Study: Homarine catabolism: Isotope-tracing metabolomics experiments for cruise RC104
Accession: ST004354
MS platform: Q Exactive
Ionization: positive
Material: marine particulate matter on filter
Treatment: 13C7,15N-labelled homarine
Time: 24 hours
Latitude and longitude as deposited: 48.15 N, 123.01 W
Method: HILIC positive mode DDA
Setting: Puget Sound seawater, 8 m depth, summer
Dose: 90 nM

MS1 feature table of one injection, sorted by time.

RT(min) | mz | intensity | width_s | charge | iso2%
11.39 | 73.0785 | 6.2e3 | 32 | - | -
11.41 | 68.0502 | 1.6e4 | 219 | - | -
11.41 | 296.0569 | 7.9e3 | 8 | - | -
11.41 | 184.0455 | 7.9e3 | 14 | - | -
11.41 | 153.0506 | 6.4e3 | 58 | - | -
11.41 | 286.2123 | 6.2e3 | 65 | - | -
11.41 | 256.1655 | 6.1e3 | 11 | - | -
11.43 | 93.0655 | 1.2e4 | 18 | - | -
11.43 | 185.9598 | 1.0e4 | 23 | - | -
11.43 | 117.1388 | 9.5e3 | 206 | - | -
11.43 | 336.0494 | 9.3e3 | 20 | - | -
11.43 | 436.3419 | 9.1e3 | 57 | - | -
11.43 | 321.1059 | 8.8e3 | 15 | - | -
11.43 | 184.1808 | 8.7e3 | 164 | - | -
11.43 | 230.0787 | 7.7e3 | 14 | - | -
11.43 | 134.0189 | 6.7e3 | 12 | - | -
11.43 | 127.0193 | 6.7e3 | 20 | - | -
11.43 | 296.0658 | 6.1e3 | 9 | - | -
11.45 | 230.0444 | 2.7e4 | 23 | - | -
11.45 | 133.0738 | 2.1e4 | 12 | - | -
11.45 | 210.0550 | 1.9e4 | 17 | - | -
11.45 | 91.0525 | 1.6e4 | 14 | - | -
11.45 | 229.0104 | 1.6e4 | 23 | - | -
11.45 | 209.0209 | 1.5e4 | 21 | - | -
11.45 | 152.0376 | 1.5e4 | 20 | - | -
11.45 | 171.0797 | 1.2e4 | 21 | - | -
11.45 | 198.1237 | 1.2e4 | 18 | - | -
11.45 | 103.0870 | 1.1e4 | 131 | - | -
11.45 | 337.0833 | 1.1e4 | 18 | - | -
11.45 | 302.0738 | 7.7e3 | 8 | - | -
11.45 | 218.9363 | 7.7e3 | 21 | - | -
11.45 | 273.9583 | 6.7e3 | 18 | - | -
11.45 | 261.1203 | 5.9e3 | 10 | - | -
11.48 | 174.0110 | 2.1e4 | 21 | - | -
11.48 | 303.1185 | 1.7e4 | 18 | - | -
11.48 | 194.0775 | 1.5e4 | 18 | - | -
11.48 | 113.0712 | 9.9e3 | 42 | - | -
11.48 | 193.0434 | 9.1e3 | 20 | - | -
11.48 | 336.0870 | 7.7e3 | 12 | - | -
11.48 | 139.0501 | 6.3e3 | 39 | - | -
11.50 | 300.9767 | 1.5e4 | 18 | - | -
11.50 | 278.9030 | 1.2e4 | 17 | - | -
11.50 | 264.0647 | 1.0e4 | 12 | - | -
11.50 | 167.0480 | 7.9e3 | 17 | - | -
11.50 | 94.0625 | 7.2e3 | 11 | - | -
11.50 | 188.0917 | 7.2e3 | 27 | - | -
11.50 | 160.0735 | 6.7e3 | 8 | - | -
11.50 | 273.1266 | 6.3e3 | 25 | - | -
11.50 | 198.0172 | 6.1e3 | 14 | - | -
11.50 | 343.9382 | 5.8e3 | 6 | - | -
11.52 | 143.0485 | 5.1e4 | 32 | - | -
11.52 | 152.0290 | 2.9e4 | 20 | - | -
11.52 | 244.9879 | 2.7e4 | 24 | - | -
11.52 | 189.2074 | 1.9e4 | 50 | - | -
11.52 | 340.2673 | 1.9e4 | 206 | - | -
11.52 | 278.9948 | 1.8e4 | 20 | - | -
11.52 | 299.9427 | 1.0e4 | 25 | - | -
11.52 | 259.9503 | 9.0e3 | 20 | - | -
11.52 | 189.0178 | 7.1e3 | 14 | - | -
11.52 | 76.0763 | 7.0e3 | 28 | - | -
11.52 | 234.0695 | 6.9e3 | 20 | - | -
11.52 | 217.1295 | 6.3e3 | 17 | - | -
11.55 | 294.9724 | 2.3e4 | 17 | - | -
11.55 | 275.9278 | 1.8e4 | 22 | - | -
11.55 | 134.0812 | 1.8e4 | 18 | - | -
11.55 | 250.0470 | 1.5e4 | 19 | - | -
11.55 | 204.9954 | 1.4e4 | 24 | - | -
11.55 | 333.9182 | 7.2e3 | 20 | - | -
11.55 | 324.2167 | 6.8e3 | 31 | - | -
11.57 | 125.0709 | 1.0e4 | 9 | - | -
11.59 | 211.0436 | 2.7e4 | 20 | - | -
11.59 | 274.8937 | 9.4e3 | 29 | - | -
11.59 | 132.0429 | 7.3e3 | 13 | - | -
11.59 | 400.8872 | 6.0e3 | 8 | - | -
11.62 | 282.1182 | 2.3e4 | 18 | - | -
11.62 | 315.9203 | 9.8e3 | 28 | - | -
11.62 | 249.0129 | 9.4e3 | 18 | - | -
11.62 | 99.0921 | 6.5e3 | 69 | - | -
11.62 | 195.0686 | 6.2e3 | 13 | - | -
11.64 | 130.1339 | 9.2e3 | 120 | - | -
11.64 | 298.9086 | 6.7e3 | 28 | - | -
11.67 | 202.1073 | 5.3e4 | 18 | 1 | -
11.67 | 275.1236 | 2.0e4 | 18 | - | -
11.67 | 140.0470 | 1.4e4 | 11 | - | -
11.67 | 140.9590 | 7.9e3 | 39 | - | -
11.67 | 316.9544 | 6.5e3 | 16 | - | -
11.67 | 258.9162 | 6.3e3 | 20 | - | -
11.67 | 198.9496 | 6.0e3 | 21 | - | -
11.69 | 275.0711 | 2.4e4 | 16 | - | -
11.69 | 198.0107 | 1.3e4 | 13 | - | -
11.69 | 225.0294 | 1.2e4 | 63 | - | -
11.69 | 110.0273 | 7.8e3 | 14 | - | -
11.69 | 157.9794 | 7.6e3 | 48 | - | -
11.69 | 114.0552 | 6.1e3 | 10 | - | -
11.69 | 315.3004 | 5.7e3 | 17 | - | -
11.71 | 286.1130 | 1.1e4 | 21 | - | -
11.71 | 114.1046 | 8.8e3 | 46 | - | -
11.71 | 184.1081 | 6.8e3 | 10 | - | -
11.71 | 88.0221 | 6.4e3 | 24 | - | -
11.71 | 194.1023 | 6.4e3 | 14 | - | -
11.74 | 291.0684 | 1.7e4 | 18 | - | -
11.74 | 103.0618 | 1.0e4 | 36 | - | -
11.74 | 211.1077 | 8.0e3 | 52 | - | -
11.74 | 268.2494 | 7.2e3 | 154 | - | -
11.74 | 186.1853 | 6.6e3 | 8 | - | -
11.76 | 210.0723 | 1.3e4 | 19 | - | -
11.76 | 125.0709 | 1.2e4 | 23 | - | -
11.76 | 156.9840 | 1.2e4 | 15 | - | -
11.76 | 213.0222 | 1.1e4 | 17 | - | -
11.76 | 334.1262 | 1.1e4 | 8 | - | -
11.76 | 355.1109 | 1.0e4 | 17 | - | -
11.76 | 132.1496 | 8.6e3 | 36 | - | -
11.76 | 266.0423 | 8.3e3 | 17 | - | -
11.76 | 234.1335 | 7.0e3 | 55 | - | -
11.76 | 221.0233 | 6.7e3 | 35 | - | -
11.76 | 101.0794 | 6.0e3 | 89 | - | -
11.78 | 191.0403 | 4.1e4 | 17 | - | -
11.78 | 101.0713 | 3.5e4 | 24 | - | -
11.78 | 171.0764 | 3.0e4 | 15 | - | -
11.78 | 226.0498 | 2.3e4 | 18 | - | -
11.78 | 151.0898 | 1.8e4 | 17 | - | -
11.78 | 134.0570 | 1.7e4 | 14 | - | -
11.78 | 161.0920 | 1.4e4 | 19 | - | -
11.78 | 115.9643 | 9.1e3 | 59 | - | -
11.78 | 125.0761 | 8.0e3 | 15 | - | -
11.78 | 144.0655 | 7.6e3 | 24 | - | -
11.78 | 216.1229 | 6.8e3 | 21 | - | -
11.78 | 180.9396 | 6.1e3 | 32 | - | -
11.78 | 222.1124 | 5.9e3 | 16 | - | -
11.81 | 151.0835 | 3.0e4 | 19 | - | -
11.81 | 150.0865 | 2.9e4 | 19 | - | -
11.81 | 88.0583 | 2.0e4 | 18 | - | -
11.81 | 225.0158 | 1.4e4 | 19 | - | -
11.81 | 91.0546 | 8.3e3 | 23 | - | -
11.81 | 283.9539 | 7.8e3 | 38 | - | -
11.81 | 90.5263 | 6.2e3 | 29 | - | -
11.83 | 131.0470 | 4.9e4 | 17 | - | -
11.83 | 89.0554 | 2.5e4 | 18 | - | -
11.83 | 152.0869 | 2.5e4 | 18 | - | -
11.83 | 173.0921 | 2.3e4 | 15 | - | -
11.83 | 154.0873 | 1.7e4 | 17 | - | -
11.83 | 135.0604 | 1.5e4 | 18 | - | -
11.83 | 328.9776 | 1.2e4 | 65 | - | -
11.83 | 209.0384 | 1.1e4 | 15 | - | -
11.83 | 162.9844 | 1.1e4 | 71 | - | -
11.83 | 267.0764 | 1.1e4 | 14 | - | -
11.83 | 202.9180 | 9.7e3 | 39 | - | -
11.83 | 133.0537 | 8.6e3 | 16 | - | -
11.83 | 182.9689 | 7.8e3 | 42 | - | -
11.83 | 156.0655 | 6.8e3 | 15 | - | -
11.85 | 146.0924 | 4.3e4 | 17 | - | -
11.85 | 156.9906 | 4.3e4 | 200 | - | -
11.85 | 188.9415 | 8.0e3 | 32 | - | -
11.85 | 112.9315 | 7.5e3 | 35 | - | -
11.85 | 243.2067 | 6.9e3 | 45 | - | -
11.85 | 143.0815 | 6.6e3 | 12 | - | -
11.85 | 151.0478 | 6.5e3 | 11 | - | -
11.85 | 166.0710 | 6.1e3 | 18 | - | -
11.87 | 144.9274 | 5.2e4 | 42 | - | -
11.87 | 163.0328 | 2.0e4 | 42 | - | -
11.87 | 134.0633 | 1.5e4 | 15 | - | -
11.87 | 237.0008 | 1.4e4 | 33 | - | -
11.87 | 85.0420 | 1.2e4 | 17 | - | -
11.87 | 153.9577 | 1.1e4 | 46 | - | -
11.87 | 290.9874 | 1.0e4 | 18 | - | -
11.87 | 158.1539 | 8.1e3 | 35 | - | -
11.87 | 170.0562 | 6.2e3 | 17 | - | -
11.87 | 149.0135 | 6.2e3 | 53 | - | -
11.87 | 167.0470 | 6.0e3 | 25 | - | -
11.89 | 170.9253 | 1.4e4 | 41 | - | -
11.89 | 263.9103 | 1.1e4 | 44 | - | -
11.89 | 106.0527 | 1.0e4 | 12 | - | -
11.89 | 285.2000 | 9.0e3 | 175 | - | -
11.89 | 99.9878 | 6.6e3 | 64 | - | -
11.89 | 167.0678 | 6.1e3 | 19 | - | -
11.92 | 155.9818 | 4.4e4 | 65 | - | -
11.92 | 181.0308 | 2.0e4 | 64 | - | -
11.92 | 260.9120 | 2.0e4 | 31 | - | -
11.92 | 211.9519 | 2.0e4 | 39 | - | -
11.92 | 240.9982 | 1.3e4 | 43 | - | -
11.92 | 491.2234 | 1.1e4 | 16 | - | -
11.92 | 219.9893 | 7.6e3 | 32 | - | -
11.92 | 184.0373 | 7.2e3 | 36 | - | -
11.92 | 337.8782 | 7.0e3 | 29 | - | -
11.92 | 308.8857 | 6.3e3 | 29 | - | -
11.92 | 236.8935 | 6.1e3 | 32 | - | -
11.92 | 136.9462 | 5.8e3 | 33 | - | -
11.94 | 186.9440 | 4.8e4 | 39 | - | -
11.94 | 136.9498 | 4.5e4 | 42 | - | -
11.94 | 388.1811 | 1.7e4 | 42 | - | -
11.94 | 168.9460 | 1.5e4 | 40 | - | -
11.94 | 277.9236 | 9.3e3 | 36 | - | -
11.94 | 405.8830 | 8.2e3 | 9 | - | -
11.94 | 366.1086 | 8.2e3 | 64 | - | -
11.94 | 164.9813 | 8.1e3 | 57 | - | -
11.94 | 141.9767 | 6.4e3 | 35 | - | -
11.97 | 220.9195 | 3.1e4 | 36 | - | -
11.97 | 154.9478 | 1.5e4 | 41 | - | -
11.97 | 368.8405 | 9.1e3 | 28 | - | -
11.97 | 362.9272 | 8.7e3 | 36 | - | -
